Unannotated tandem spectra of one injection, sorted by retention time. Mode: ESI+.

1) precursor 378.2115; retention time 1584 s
95.0382:74
97.1093:129
99.0904:214
101.0852:94
109.0918:71
113.0717:136
115.1347:167
121.0323:48
123.1244:166
137.1714:59
142.0639:47
155.0773:62
157.0630:139
195.0613:93
203.1031:46
247.2321:80
248.2439:130
290.3067:86
301.1811:111
315.2093:101
318.0836:431
319.1597:247
320.0865:111
321.0199:61
327.3286:62
331.2498:48
332.3260:64
334.1472:60
336.2036:90
337.1418:53
342.2318:73
343.1988:202
359.4205:210
360.2623:999
361.2496:775
369.4355:98

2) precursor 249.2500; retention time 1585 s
118.1205:289
132.1391:999
189.1461:25
203.1247:31
231.1692:129

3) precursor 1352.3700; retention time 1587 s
281.1790:220
282.0206:61
283.0663:79
295.0463:43
299.0928:34
325.0485:162
326.3003:48
327.0526:94
341.0311:381
342.0645:97
343.0097:108
345.1585:31
355.0842:999
356.0887:360
357.1044:275
358.8969:112
360.0314:35
369.1673:60
415.1058:73
416.0212:49
429.1422:962
430.1140:520
431.1458:439
503.1798:524
504.1768:294
505.1508:255
577.2375:75
578.2386:35
579.3032:49
651.2876:53
652.1122:29
1316.9658:24
1319.2991:66
1333.5742:30
1334.4932:62
1335.4542:115

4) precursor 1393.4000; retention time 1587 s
409.1131:218
519.2829:150
525.4762:256
671.6599:313
741.7302:541
754.7050:237
763.9531:161
801.4979:196
819.9937:102
852.9312:524
863.3521:436
877.4711:181
939.4995:317
966.9408:140
987.4175:264
1024.3738:306
1147.5603:878
1148.1953:171
1273.4282:207
1292.8597:145
1304.3539:245
1305.2147:266
1306.6107:270
1308.5442:104
1327.7695:180
1334.6863:507
1340.2455:296
1348.5684:234
1351.3021:208
1357.2035:558
1358.1848:156
1359.2115:425
1364.1244:512
1373.6155:263
1375.6823:883
1376.4531:999

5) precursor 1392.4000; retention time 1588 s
403.0797:139
469.4617:164
585.3660:170
711.7131:157
884.7172:212
900.2192:137
907.9574:173
944.0824:162
950.2290:334
991.4730:220
1001.1849:238
1075.3141:142
1095.9834:128
1108.8422:202
1120.9659:224
1122.2960:238
1125.3986:210
1179.2582:140
1186.7605:187
1189.4663:340
1228.3063:170
1228.9769:173
1230.1151:149
1239.9938:129
1258.4891:453
1274.6492:139
1286.3190:228
1311.8512:167
1327.3391:435
1329.7334:146
1330.4349:347
1332.0581:527
1348.1349:250
1357.2206:878
1374.4115:460
1375.1987:999

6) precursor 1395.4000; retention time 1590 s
601.6251:288
650.1675:277
661.4747:245
764.9040:239
815.4517:273
826.6628:222
929.1775:309
952.4657:295
1067.1334:256
1081.7726:531
1095.5244:189
1112.4667:214
1140.4415:198
1154.8978:402
1179.1083:213
1204.6672:531
1209.3301:524
1258.7028:255
1260.5762:217
1293.2035:184
1295.5048:350
1310.2506:462
1321.9438:356
1334.2769:581
1335.4017:875
1336.2640:613
1337.1260:270
1338.0238:487
1351.7426:290
1353.6827:357
1358.7964:465
1364.3746:533
1373.2267:295
1377.0723:807
1377.7345:999
1378.5018:381

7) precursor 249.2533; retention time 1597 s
118.1109:302
132.1343:999
189.1945:24
203.2311:34
231.1449:116

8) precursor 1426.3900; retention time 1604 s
324.9998:101
326.0845:35
327.0421:50
329.0624:22
341.0469:284
342.0750:109
343.1359:111
346.1410:25
355.0991:731
356.0625:260
357.1563:220
358.9974:80
360.0661:37
369.2288:39
370.1957:34
415.1292:34
416.1746:49
417.0471:47
429.0848:999
430.1229:367
431.1190:320
491.1401:25
503.1422:488
504.2202:328
505.1312:162
577.1273:49
578.2507:25
1169.4708:27
1366.1150:23
1393.2878:55
1407.5283:27
1408.8828:135
1409.5940:54

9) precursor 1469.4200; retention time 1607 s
363.2560:70
485.4704:121
788.2789:71
823.5315:144
876.8792:122
1015.6644:160
1023.7804:100
1037.1414:130
1079.0599:394
1119.1079:222
1129.2202:122
1136.3091:146
1216.8834:228
1239.2267:152
1277.4884:156
1281.4362:90
1287.6503:111
1313.9014:144
1320.3881:203
1380.9073:186
1383.9406:269
1387.0597:69
1395.1724:146
1404.9373:98
1407.4432:125
1409.2729:542
1412.1388:136
1419.5045:179
1422.0702:102
1427.2242:243
1428.1432:208
1432.3041:100
1433.8883:161
1439.9747:136
1451.4447:999
1452.3114:415

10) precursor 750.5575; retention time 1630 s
283.3543:51
309.3766:43
311.3204:54
325.3575:40
343.3174:40
493.5140:68
507.5867:90
523.5997:55
538.5876:44
549.6098:46
620.1997:91
636.5473:53
648.5635:46
661.4808:66
662.6610:46
663.6366:64
665.5091:67
674.5812:42
676.4411:45
687.6330:55
689.7787:142
690.6421:239
692.6075:175
705.8095:47
706.7696:44
707.8084:46
713.8986:41
714.5212:129
715.5827:126
718.6428:43
719.9329:43
723.8177:42
731.8240:353
732.8148:999
733.7823:163
745.0095:41

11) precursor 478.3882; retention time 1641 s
157.1508:26
235.2076:23
249.2713:23
251.2590:23
265.3037:23
305.2141:23
321.1801:28
335.2202:34
341.2806:24
347.2110:27
348.2181:34
349.2749:28
365.2307:27
379.2465:33
390.4017:45
391.3444:82
393.3039:39
401.1580:28
404.2715:30
415.4466:29
417.3401:50
418.3371:136
419.2435:114
420.2321:100
421.1791:77
423.3896:25
432.3951:23
433.4878:68
434.3371:53
437.2302:33
443.2343:120
450.6812:29
460.4140:613
461.3076:443
469.5051:40
478.3933:999

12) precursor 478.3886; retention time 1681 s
122.8560:54
157.1898:57
251.2144:47
321.3040:55
335.1760:55
341.2268:58
347.1749:63
348.2521:60
363.1795:51
365.2310:66
377.0376:83
379.3305:75
389.3736:58
391.2479:90
393.2697:89
404.2957:49
415.4366:85
417.3887:99
418.3114:257
419.3373:273
420.2816:251
421.2581:245
432.3726:76
433.4247:146
434.3732:57
435.2746:71
437.2751:88
442.2891:109
443.2339:185
449.3476:48
450.2946:64
459.4520:173
460.4125:811
461.3420:999
462.4233:56
469.3116:46

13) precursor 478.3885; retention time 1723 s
209.1108:49
215.2383:51
293.1985:55
308.2713:50
319.2775:73
335.2263:50
338.8294:58
341.2586:58
347.2775:88
360.3027:72
365.1593:75
376.4608:55
379.2744:104
389.4325:50
391.3563:125
393.0912:111
401.3466:84
403.4107:62
405.1625:64
415.1773:69
416.3864:83
417.3227:88
418.3086:222
419.3366:258
420.3105:286
421.2930:323
432.4043:54
433.5273:112
435.2102:59
437.2897:70
442.1766:127
443.2083:323
459.5143:234
460.4173:761
461.3015:999
462.2915:89

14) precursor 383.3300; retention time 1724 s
95.0617:48
123.0571:83
157.1748:109
163.2027:54
171.1433:38
175.1128:49
179.1955:64
181.1598:44
193.1053:68
209.1997:38
211.1482:61
225.1156:40
239.1576:56
243.2684:41
245.2045:50
247.3091:92
251.1744:64
253.2501:143
267.1889:54
269.2458:40
270.9315:38
279.2571:41
281.1624:48
295.1899:148
301.2866:73
309.2680:93
323.2060:303
325.2280:132
327.1308:399
337.1548:65
339.2000:67
341.3298:61
347.2575:64
355.4133:52
365.2735:999
366.3444:76

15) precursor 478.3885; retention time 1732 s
157.0579:40
281.2308:27
293.2337:33
321.1623:31
337.1392:32
341.3580:32
348.3448:35
349.3181:41
351.3094:26
364.9730:65
377.1363:36
378.0457:27
379.2888:29
391.2772:77
393.1688:65
404.3153:38
415.1173:64
416.3530:51
417.2461:45
418.2179:193
419.2487:207
420.2375:155
421.2403:148
432.3309:51
433.2885:43
434.3214:55
435.2282:61
436.2346:54
437.2479:62
442.3493:78
443.3117:95
459.4243:105
460.3829:509
461.2770:554
469.3516:37
478.3943:999

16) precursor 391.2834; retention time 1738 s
97.1199:26
113.0690:394
123.1154:36
148.9763:999
150.0035:459
153.1463:29
157.1662:47
167.0660:184
168.0446:119
169.1950:32
195.0652:47
261.1505:96
262.1342:158
264.1655:28
279.1473:491
280.1157:875
292.1366:32
305.2180:40
306.8248:79
329.2215:33
331.3896:33
332.2406:164
333.1766:141
334.2089:56
335.4106:36
346.2629:40
347.3091:54
348.1770:47
349.3231:43
351.1689:45
356.2425:46
357.2545:120
364.3036:28
373.3365:86
374.2404:488
375.1707:374

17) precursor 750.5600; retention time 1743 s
338.2783:68
423.3404:89
462.4247:77
464.3827:70
478.3828:60
479.4313:76
507.3402:80
520.3188:63
523.5798:60
562.5325:73
576.4539:83
603.8841:162
605.2011:78
618.5652:84
619.4553:69
620.4540:140
661.7014:68
662.5410:100
663.6353:96
665.3942:439
676.6127:69
678.9656:58
687.2724:149
689.8058:390
690.5308:350
691.5096:82
692.3757:314
693.2187:84
704.7595:65
706.5048:91
714.2111:155
715.3687:187
731.9512:312
732.7635:999
733.6755:294
741.3862:85

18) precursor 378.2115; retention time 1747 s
97.0641:721
109.1011:562
123.0803:521
169.9729:352
176.1781:364
176.1885:368
258.9064:457
292.3422:394
296.9565:422
318.2164:667
319.1741:379
356.4195:344
357.7986:399
360.2566:999

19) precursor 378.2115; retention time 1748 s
92.9973:42
97.0695:190
99.1323:140
101.0655:62
113.0854:137
115.0878:140
123.0356:91
139.1511:54
141.0972:42
157.1728:66
183.1432:46
195.2394:77
235.8451:44
248.2354:101
277.3406:44
283.2604:44
289.3147:42
290.1613:87
293.0802:65
300.2350:46
301.1862:51
304.1683:57
315.3118:58
316.3299:43
317.2365:130
318.1858:350
319.1393:277
320.0774:163
332.2143:78
333.4008:59
334.2760:42
337.0992:42
342.2439:98
343.2419:131
360.2571:999
361.2585:473

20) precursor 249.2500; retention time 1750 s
118.1358:291
132.1756:999
203.1781:25
231.1900:108

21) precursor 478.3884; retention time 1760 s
157.1241:27
293.2574:28
305.0575:29
309.1318:30
333.1906:38
335.2548:31
347.2959:36
348.3108:31
349.1927:33
361.2621:28
365.2072:35
378.9882:36
390.3940:31
391.3896:83
393.1771:63
394.1387:36
401.3608:36
405.3397:27
415.2427:40
417.3580:55
418.3082:178
419.2886:174
420.2025:109
421.3018:125
432.4536:33
433.3605:78
434.4422:41
435.2371:44
437.2716:48
442.5439:73
443.3708:137
459.5248:92
460.4663:434
461.3354:414
469.6566:31
478.3849:999

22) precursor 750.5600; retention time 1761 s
111.8821:242
152.0322:241
158.0948:277
159.9954:247
172.1202:251
283.2628:581
316.8012:253
406.9051:299
419.7217:249
529.5968:267
544.9219:319
548.5828:255
556.7706:288
601.2017:258
632.5167:313
656.7284:272
665.5907:249
688.6166:276
689.5481:319
732.7558:849
750.5632:999

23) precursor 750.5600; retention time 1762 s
479.4784:77
480.3518:62
522.3231:65
525.6187:58
537.3685:56
559.4125:62
560.4221:57
562.3983:103
578.5881:101
591.5325:68
608.4488:71
619.6384:71
620.4767:117
630.3184:69
645.6863:57
646.6951:59
649.2230:55
661.6932:57
662.5330:80
663.6691:55
665.1928:238
687.3434:113
689.7956:268
690.5804:413
691.7462:128
692.5272:204
706.5201:107
709.1307:55
714.3809:142
715.4931:174
718.3417:61
720.5633:95
731.6605:209
732.6855:999
733.4333:273
741.5119:58

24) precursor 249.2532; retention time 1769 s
118.0767:290
132.0965:999
231.1189:101

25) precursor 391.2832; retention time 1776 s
99.1144:39
109.0801:27
113.0968:345
149.0047:943
150.0236:495
157.1460:49
167.0555:235
168.0792:133
195.1865:29
235.1764:21
252.1464:21
260.3269:47
261.1685:111
262.1206:203
279.2110:397
280.1265:999
303.1141:30
304.3288:36
305.1586:40
307.2924:34
329.3213:44
330.2891:25
332.0298:180
333.1198:112
334.1333:55
335.1371:21
341.2619:24
346.3342:36
347.3157:36
348.2772:64
356.3810:69
357.2203:51
373.3107:97
374.2804:432
375.2229:317
384.3636:43

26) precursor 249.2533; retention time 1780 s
118.1524:290
132.1528:999
189.1283:24
203.1015:21
231.1725:109
249.2524:29

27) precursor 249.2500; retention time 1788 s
118.1179:288
132.1082:999
189.1273:26
231.1545:103

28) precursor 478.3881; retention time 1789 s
157.0357:62
294.1497:75
309.2073:71
321.2133:66
335.2973:64
337.2932:75
347.3380:64
348.3026:89
361.0921:74
365.1017:105
377.3041:104
389.3928:88
390.3584:112
391.3432:125
393.0675:202
394.2272:73
401.3022:64
404.2785:62
414.4018:90
415.3280:181
416.3633:81
418.3258:371
419.2850:325
420.2389:178
421.2742:269
422.2556:60
432.4143:115
435.4022:106
437.2047:98
442.3006:135
443.2999:270
448.3785:61
459.5452:253
460.4172:936
461.3010:999
469.5002:145

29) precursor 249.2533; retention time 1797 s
118.1463:285
132.0989:999
231.1797:123

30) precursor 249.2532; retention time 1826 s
118.1319:293
132.1499:999
203.2084:20
231.1744:104

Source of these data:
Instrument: LTQ Velos ETD
This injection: method: LC-MS/MS lipidomics positive mode; run type: blank
Study: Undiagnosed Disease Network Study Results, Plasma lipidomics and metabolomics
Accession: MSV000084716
